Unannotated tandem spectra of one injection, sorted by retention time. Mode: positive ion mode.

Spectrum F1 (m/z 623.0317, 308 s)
540.003:100
623.031:91
477.985:36
558.015:31
393.963:23
475.990:22
455.982:20
413.971:15
415.966:13
331.943:12

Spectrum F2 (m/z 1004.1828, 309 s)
344.146:100
212.084:22
345.150:18
644.262:14
327.120:14
247.088:10
608.239:9
344.082:7
509.165:6
609.237:6

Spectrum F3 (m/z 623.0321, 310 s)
540.003:100
623.032:89
477.986:39
558.015:34
393.963:23
475.990:21
455.982:21
413.971:15
331.944:13
415.966:13

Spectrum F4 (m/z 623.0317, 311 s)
540.004:100
623.032:88
477.986:41
558.015:31
393.964:25
475.990:21
455.982:20
413.970:16
331.944:13
415.967:11

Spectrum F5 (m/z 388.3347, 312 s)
283.251:100
132.077:58
284.253:22
388.335:13
114.063:12
133.079:9
150.089:7
130.975:5
88.044:4
70.030:3

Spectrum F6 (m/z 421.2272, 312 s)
321.133:100
421.226:97
146.957:64
130.975:55
148.987:42
221.036:40
419.175:35
112.961:18
322.137:17
167.002:14

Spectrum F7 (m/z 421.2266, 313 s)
321.134:100
421.226:98
146.959:79
419.174:72
148.987:61
130.976:54
166.999:42
221.038:33
112.961:26
322.133:19

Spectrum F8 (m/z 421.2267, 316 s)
130.975:100
148.988:89
321.131:41
166.998:31
421.226:31
146.958:26
112.966:21
136.909:17
100.963:16
221.037:15

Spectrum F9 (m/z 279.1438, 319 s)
148.999:100
150.000:12
218.094:11
179.065:9
121.003:8
191.069:8
119.058:7
200.986:6
117.043:6
70.032:6

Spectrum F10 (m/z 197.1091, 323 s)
154.049:100
98.029:47
124.085:40
70.030:37
169.111:30
197.109:23
72.045:15
153.044:10
141.115:6
126.015:5

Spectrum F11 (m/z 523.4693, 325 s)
521.309:100
523.465:47
95.055:19
467.223:17
325.229:17
109.072:14
130.974:14
211.128:12
81.037:11
150.983:11

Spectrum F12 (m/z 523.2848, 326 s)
523.284:100
521.313:14
467.227:4
521.249:2
520.335:2
71.051:2
520.292:2
95.054:2
109.070:2
81.037:2

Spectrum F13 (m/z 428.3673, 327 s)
309.267:100
310.272:29
428.367:11
324.315:7
171.042:4
121.073:4
105.041:4
130.974:4
311.273:3
155.057:3

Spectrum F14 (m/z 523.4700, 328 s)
521.311:100
523.469:27
123.089:16
467.230:13
520.317:9
137.108:8
309.152:8
148.987:7
455.196:7
95.054:7

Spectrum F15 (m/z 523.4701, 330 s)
521.313:100
523.468:53
467.225:41
111.091:19
95.055:19
81.033:16
184.053:15
130.975:14
309.147:14
109.071:13

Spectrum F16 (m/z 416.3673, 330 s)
297.267:100
298.271:39
283.249:26
416.368:11
284.256:5
95.054:3
133.008:3

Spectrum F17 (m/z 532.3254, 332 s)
311.283:100
532.324:22
312.287:21
529.348:9
102.058:8
530.357:8
408.343:7
229.142:4
313.292:4
171.038:4

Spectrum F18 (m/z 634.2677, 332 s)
311.284:100
510.281:40
634.267:22
312.286:22
204.011:12
368.343:10
511.285:10
142.913:5
632.388:4
369.346:4

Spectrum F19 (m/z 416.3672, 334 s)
283.250:100
297.267:62
284.253:35
298.269:16
416.366:12
136.905:8
95.053:7
228.960:6
172.930:6
120.059:5

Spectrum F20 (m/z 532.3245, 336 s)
311.284:100
532.331:24
102.060:11
529.347:10
312.285:10
70.031:5
389.235:5
316.982:5
95.054:5

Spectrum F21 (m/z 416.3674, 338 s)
311.284:100
132.076:87
416.365:28
312.286:28
150.089:12
283.250:10
133.079:9
114.062:8
95.056:3
246.976:3

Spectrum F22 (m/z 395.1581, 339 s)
395.158:100
165.031:4

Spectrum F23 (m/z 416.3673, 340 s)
311.285:100
132.076:89
312.289:23
416.367:21
150.089:7
133.078:6
114.065:5

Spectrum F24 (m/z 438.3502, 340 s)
395.159:100
438.349:69
132.076:59
396.160:23
229.140:15
397.160:7
398.239:7
183.132:6
211.125:6
399.247:5

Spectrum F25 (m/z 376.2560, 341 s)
145.076:100
119.058:81
159.094:57
117.042:29
86.028:19
131.059:19
146.079:17
376.254:11
129.044:10
157.078:9

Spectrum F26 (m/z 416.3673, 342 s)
311.283:100
132.076:80
312.288:26
416.367:20
114.064:15
150.088:6
133.079:6
313.292:5
283.249:4
88.045:3

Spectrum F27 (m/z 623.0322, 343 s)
540.004:100
623.032:93
477.986:38
558.015:35
393.963:24
475.990:21
455.982:19
415.969:12
413.971:12
331.943:11

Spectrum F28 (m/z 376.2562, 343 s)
145.077:100
119.058:59
159.093:38
117.041:19
131.059:16
146.080:13
86.028:11
120.060:9
185.112:9
376.257:7

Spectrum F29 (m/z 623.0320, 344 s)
540.004:100
623.031:95
477.985:35
558.017:29
455.983:22
393.963:21
475.990:21
413.970:15
415.966:13
331.944:11

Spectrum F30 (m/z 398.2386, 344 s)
398.237:100
110.042:3
283.255:2
396.216:2

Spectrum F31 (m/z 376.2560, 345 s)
145.077:100
119.058:78
159.094:44
86.028:32
117.042:19
146.079:17
376.256:12
157.078:12
131.060:11
160.096:9

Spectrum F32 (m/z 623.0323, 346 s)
540.004:100
623.032:98
477.985:40
558.014:34
393.964:23
475.990:21
455.983:19
415.967:13
413.970:13
331.945:11

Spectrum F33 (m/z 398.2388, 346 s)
398.237:100
397.173:8
397.217:6

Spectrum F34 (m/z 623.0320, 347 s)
540.004:100
623.032:94
477.986:36
558.015:32
475.990:22
393.963:19
455.983:16
413.971:13
415.965:12
331.944:10

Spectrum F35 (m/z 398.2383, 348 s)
398.238:100
311.285:14
159.093:9

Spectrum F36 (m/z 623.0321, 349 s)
540.003:100
623.031:86
477.985:40
558.016:35
475.990:23
393.964:22
455.982:21
413.970:15
415.967:15
331.944:13

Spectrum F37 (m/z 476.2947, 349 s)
476.293:100
474.279:21
251.032:9
420.228:8
307.097:6
418.215:4
363.168:2
195.065:2
252.032:2
225.026:2

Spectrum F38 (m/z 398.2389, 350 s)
398.238:100
311.286:33
312.290:15
110.029:7
108.013:7

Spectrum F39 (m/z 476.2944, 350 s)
476.294:100
474.279:32
420.230:5
307.097:4
251.032:4
418.213:3
363.161:3
421.235:2

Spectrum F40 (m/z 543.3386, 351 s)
407.234:100
543.338:48
408.236:29
487.276:6
279.141:5
311.283:5
409.237:3
284.280:3
540.540:3
232.114:3

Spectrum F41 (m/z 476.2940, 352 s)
476.294:100
474.277:33
251.033:6
363.161:5
420.231:5
307.098:4
418.211:4
419.220:2
364.170:1

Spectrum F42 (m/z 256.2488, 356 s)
256.249:100
88.045:13
102.062:13
116.079:6
144.113:3
130.096:3
83.053:3
211.029:2
229.049:2
69.034:2

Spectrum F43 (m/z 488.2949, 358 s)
488.294:100
432.230:10
433.233:3
434.243:3
358.158:1
211.063:1
311.283:1
376.164:1
123.016:1
211.125:1

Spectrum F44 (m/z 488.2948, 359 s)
488.294:100
432.229:10
433.241:2
434.242:2
358.151:2
485.234:1
379.157:1
376.160:1
435.228:1
211.126:1

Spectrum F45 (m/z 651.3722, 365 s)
651.375:100
595.309:10
483.234:8
367.272:4
267.103:4
279.138:3
407.238:3
597.311:3

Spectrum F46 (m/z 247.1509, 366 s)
124.060:100
120.053:23
148.064:16
154.050:13
107.033:12
98.028:8
103.024:8
165.089:6
172.088:6
125.066:5

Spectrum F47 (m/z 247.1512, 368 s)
124.060:100
148.065:23
120.054:19
154.050:15
98.029:10
165.090:8
107.029:6
125.046:5
70.030:5
172.087:5

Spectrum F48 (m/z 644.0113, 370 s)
641.409:100
642.411:39
644.010:17
134.034:8
284.252:7
283.245:6
123.014:6
640.399:5

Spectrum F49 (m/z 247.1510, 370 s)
124.060:100
120.054:37
148.063:31
98.029:23
154.051:18
83.029:7
121.057:7
125.062:6
107.032:6
153.037:6

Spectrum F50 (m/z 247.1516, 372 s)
124.060:100
148.062:30
120.053:29
165.092:13
154.050:12
125.064:9
98.029:8
107.031:6
121.053:6
103.025:5

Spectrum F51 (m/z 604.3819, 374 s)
604.382:100
602.367:14
548.316:9
549.320:3
546.307:1
474.238:1
550.321:1
492.251:1
547.317:1
279.142:1

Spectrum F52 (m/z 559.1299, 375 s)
559.130:100
171.044:5

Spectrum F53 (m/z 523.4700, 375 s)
521.306:100
523.474:11
465.240:10
109.071:6
95.055:6
467.255:5
85.069:4

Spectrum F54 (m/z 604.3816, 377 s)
604.381:100
602.366:27
548.317:9
546.302:3
549.320:3
547.306:1
474.244:1

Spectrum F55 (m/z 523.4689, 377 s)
521.305:100
465.242:14
95.055:9
523.469:8
467.257:4
466.249:3

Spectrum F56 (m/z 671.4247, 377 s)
407.234:100
671.426:85
360.205:84
283.252:68
311.285:66
408.239:30
668.618:21
284.254:20
361.212:20
312.285:14

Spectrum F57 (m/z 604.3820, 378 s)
604.381:100
602.366:37
548.318:8
546.303:5
549.321:3
547.305:2
474.245:1

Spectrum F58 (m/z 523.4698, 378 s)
521.307:100
523.469:21
465.242:20
95.056:5
109.072:5
225.207:5
85.069:5
137.106:5
467.248:4
421.260:3

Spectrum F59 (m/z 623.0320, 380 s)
623.032:100
540.003:98
477.986:38
558.015:34
393.963:21
475.989:21
455.984:18
413.971:13
331.944:11
415.965:11

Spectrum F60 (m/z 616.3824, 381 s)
616.382:100
540.004:14
560.318:9
477.985:6
558.016:5
393.965:5
561.321:4
455.981:3
475.992:3
413.969:2

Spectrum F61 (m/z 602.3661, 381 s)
602.366:100
547.303:11
279.145:11
546.305:8
548.316:7
535.316:7
549.328:4

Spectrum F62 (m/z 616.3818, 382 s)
616.382:100
560.318:10
540.004:7
477.984:3
561.321:3
558.016:2
393.965:2
562.329:2
475.988:2
455.981:2

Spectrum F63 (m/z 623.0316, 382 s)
540.004:100
623.031:91
477.985:41
558.015:35
475.991:25
393.963:22
455.982:19
413.971:14
415.965:13
331.943:12

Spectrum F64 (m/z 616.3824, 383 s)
616.382:100
540.004:12
560.316:10
558.016:4
561.322:3
477.986:3
393.964:3
562.331:3
475.988:2
331.943:2

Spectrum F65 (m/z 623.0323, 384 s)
540.004:100
623.032:90
477.984:36
558.015:31
393.963:23
475.989:23
455.984:19
413.970:14
415.965:13
541.005:12

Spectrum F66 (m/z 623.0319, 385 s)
623.032:100
540.004:99
477.985:37
558.016:29
455.983:22
393.963:21
475.990:21
415.967:13
413.970:13
331.943:12

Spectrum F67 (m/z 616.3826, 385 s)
616.382:100
540.004:67
477.985:31
558.015:27
475.990:21
393.965:18
455.984:15
331.944:13
413.967:13
415.968:12

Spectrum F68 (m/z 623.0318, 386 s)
540.004:100
623.031:96
477.984:37
558.015:30
393.963:22
475.989:22
455.982:20
413.970:16
415.965:14
331.943:13

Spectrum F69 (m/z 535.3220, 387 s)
535.322:100
479.255:11
282.270:4
256.251:4
480.264:3
405.180:2
284.280:2
95.054:2
532.398:2
262.238:1

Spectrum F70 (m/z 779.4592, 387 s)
779.458:100
523.468:10
723.397:5
667.338:1
194.984:1
109.073:1
724.397:1
279.146:1

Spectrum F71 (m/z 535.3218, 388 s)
535.320:100
282.264:14
479.257:10
311.284:8
81.036:8
95.055:7
239.221:6
284.282:5

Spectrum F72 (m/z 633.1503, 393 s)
633.150:100
357.060:4
356.062:3
355.063:2
225.038:2
358.057:2
284.996:2
285.998:1
299.051:1
120.939:1

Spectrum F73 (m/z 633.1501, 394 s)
633.150:100
357.060:5
355.059:3
223.046:3
356.063:3
301.049:2
361.017:2
225.041:2
285.000:2
224.048:2

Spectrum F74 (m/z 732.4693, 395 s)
732.468:100
730.453:26
194.983:18
676.406:6
537.482:3
677.411:2
674.386:1
559.470:1
538.491:1

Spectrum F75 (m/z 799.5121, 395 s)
799.511:100
407.235:48
488.294:35
663.408:17
279.144:13
408.238:10
739.454:9
489.296:8
664.412:7
198.956:5

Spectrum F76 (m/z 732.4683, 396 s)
732.468:100
730.452:24
194.984:9
676.404:5
677.409:2
537.485:2
674.391:1
602.324:1

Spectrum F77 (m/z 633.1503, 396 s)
633.150:100
223.047:5
357.061:5
355.062:3
358.064:3
225.026:3
356.062:3
286.997:2
301.051:2
227.023:2

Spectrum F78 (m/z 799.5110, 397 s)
799.512:100
407.234:47
488.293:35
739.449:15
663.409:10
408.239:9
664.410:9
489.298:9
151.050:5
740.459:5

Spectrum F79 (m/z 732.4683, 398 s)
732.468:100
730.454:38
194.983:10
676.403:6
674.387:2
677.411:2
537.485:2
675.392:1

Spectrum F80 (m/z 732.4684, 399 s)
732.468:100
730.453:65
194.983:21
676.406:7
674.390:5
537.486:3
677.407:2

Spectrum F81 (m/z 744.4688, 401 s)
744.468:100
194.983:13
688.405:5
689.409:3
551.504:2
690.413:2
552.509:1
741.458:1
691.427:1
632.351:1

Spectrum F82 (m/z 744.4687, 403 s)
744.468:100
194.983:9
688.406:7
689.411:2
551.504:2
690.417:1
614.331:1
552.505:1
691.418:1
195.986:1

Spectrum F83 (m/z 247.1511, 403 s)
124.060:100
148.064:25
107.030:12
120.053:11
154.049:8
125.062:7
165.091:7
83.028:4
153.044:4

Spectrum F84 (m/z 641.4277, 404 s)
317.128:100
307.070:96
263.077:93
233.064:91
261.061:89
289.131:82
215.053:80
219.048:79
279.073:76
187.055:47

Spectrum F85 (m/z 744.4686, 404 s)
744.468:100
194.983:18
688.406:7
689.410:3
551.505:2
690.417:2
614.332:2
552.500:1
632.356:1
195.986:1

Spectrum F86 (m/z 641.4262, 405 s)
289.132:100
317.128:85
215.052:75
233.065:74
307.069:59
261.061:57
263.077:56
219.048:43
279.074:41
391.204:36

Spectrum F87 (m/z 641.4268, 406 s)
289.130:100
215.052:74
317.128:68
233.065:46
261.061:39
307.070:30
187.055:29
279.073:28
391.205:27
263.077:26

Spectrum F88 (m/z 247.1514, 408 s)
124.060:100
148.063:22
120.054:10
107.032:10
154.049:8
125.064:7
165.091:6
149.067:4

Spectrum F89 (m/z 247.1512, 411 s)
124.060:100
148.063:24
120.054:10
125.062:7
154.051:7
107.030:5
83.027:4
98.030:4
153.043:4
165.089:4

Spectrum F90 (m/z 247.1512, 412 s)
124.060:100
148.063:20
120.054:13
154.051:10
165.093:8
107.030:6
98.029:4
125.063:3

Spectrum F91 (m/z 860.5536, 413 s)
860.555:100
858.537:28
804.490:4
802.476:1
857.197:1
858.199:1

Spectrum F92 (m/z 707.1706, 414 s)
707.170:100
537.486:16
538.488:5
357.057:5
355.062:4
299.049:3
223.049:3
194.983:3
301.046:2
284.994:2

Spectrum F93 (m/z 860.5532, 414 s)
860.555:100
858.538:27
804.487:3
805.504:1
802.476:1

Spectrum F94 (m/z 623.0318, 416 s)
540.004:100
623.032:91
477.986:38
558.015:30
393.964:22
475.990:21
455.982:17
413.969:15
415.967:13
541.006:10

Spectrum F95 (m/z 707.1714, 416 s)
707.170:100
537.485:17
357.058:7
538.486:5
223.050:5
355.060:4
301.047:4
356.062:4
431.081:3
359.018:3

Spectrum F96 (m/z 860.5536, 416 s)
860.553:100
858.538:37
804.493:2
802.479:2

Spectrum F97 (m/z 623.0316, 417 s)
540.004:100
623.032:93
477.985:37
558.015:33
475.988:23
393.963:21
455.982:19
413.970:13
415.967:13
331.944:11

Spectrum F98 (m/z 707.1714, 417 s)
707.168:100
537.485:55
223.054:16
538.490:14
241.067:9
355.063:7
194.984:6
357.060:6
301.046:5
299.248:5

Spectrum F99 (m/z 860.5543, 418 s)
860.554:100
858.538:67
804.487:3
857.192:2

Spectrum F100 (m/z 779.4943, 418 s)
779.494:100
777.480:78
723.430:6
721.415:6
523.467:4
722.424:3

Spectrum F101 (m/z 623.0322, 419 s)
540.004:100
623.031:87
477.986:35
558.016:30
393.963:21
475.991:19
455.982:17
415.967:13
413.972:12
541.008:10

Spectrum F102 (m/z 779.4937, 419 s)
779.495:100
777.479:70
721.417:4
523.467:4
723.441:4

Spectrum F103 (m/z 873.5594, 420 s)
873.558:100
816.486:3
617.311:2
631.331:1
817.495:1
659.356:1
818.500:1
645.356:1
618.321:1
660.365:1

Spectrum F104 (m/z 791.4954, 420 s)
791.495:100
735.432:4
736.435:2
737.438:1
661.361:1

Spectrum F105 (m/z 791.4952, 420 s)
791.494:100
735.431:6
736.432:2
679.371:1
661.359:1

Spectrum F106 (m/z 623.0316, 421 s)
540.004:100
623.031:83
477.985:38
558.015:32
393.963:23
475.990:23
455.982:19
413.970:16
415.965:12
541.005:11

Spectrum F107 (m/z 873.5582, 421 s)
873.558:100
816.495:6
617.314:3
817.494:3
818.504:1
659.365:1
645.343:1
631.331:1
704.446:1
194.983:1

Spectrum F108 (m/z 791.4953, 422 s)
791.495:100
735.432:6
736.438:2
661.362:1
737.441:1

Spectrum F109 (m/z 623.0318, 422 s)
540.004:100
623.031:91
477.986:36
558.016:29
475.990:23
393.964:21
455.984:17
415.968:15
413.971:14
331.943:11

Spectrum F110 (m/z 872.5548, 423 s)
872.553:100
816.486:3
818.498:2
617.308:1
791.493:1
817.505:1
101.039:1
631.332:1
645.339:1
753.463:1

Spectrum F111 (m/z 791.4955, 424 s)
791.495:100
735.431:5
736.437:2
661.361:1
679.367:1
737.439:1

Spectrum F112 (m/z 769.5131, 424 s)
333.087:100
315.076:65
445.216:64
389.152:62
379.094:60
351.098:48
269.067:39
371.141:38
287.079:36
343.146:33

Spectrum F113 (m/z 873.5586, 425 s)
873.559:100
791.495:3
659.354:3
617.325:2
816.491:2
299.244:2
663.451:2
645.342:2
145.025:2
618.318:2

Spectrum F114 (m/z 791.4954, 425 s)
791.495:100
735.433:5
736.437:2
661.357:1
737.434:1

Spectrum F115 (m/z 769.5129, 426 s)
269.066:100
333.086:97
445.218:69
343.145:60
389.152:56
371.141:51
379.094:50
417.223:48
315.075:45
351.098:44

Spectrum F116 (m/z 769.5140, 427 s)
269.067:100
343.143:80
417.220:54
445.218:50
371.141:32
767.478:27
333.086:27
389.152:26
315.149:24
287.081:24

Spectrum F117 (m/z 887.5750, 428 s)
887.575:100
194.985:6
645.345:5
299.246:2
646.349:1
717.468:1
523.469:1
673.384:1
739.461:1
617.319:1

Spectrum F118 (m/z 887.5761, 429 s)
887.575:100
194.983:5
645.345:4
717.469:2
617.321:2
673.372:2
523.468:2
631.328:1
718.470:1
524.466:1

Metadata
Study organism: Skin microbe isolates
MS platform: impact HD
Study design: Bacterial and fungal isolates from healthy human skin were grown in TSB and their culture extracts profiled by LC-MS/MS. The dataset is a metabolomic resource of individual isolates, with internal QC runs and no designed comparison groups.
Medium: TSB
Material: culture extract of skin isolate
Extract: SPE HLB, 100% MeOH elution
Setting: human skin isolate
Title: Human Skin Microbiome Isolates
Accession: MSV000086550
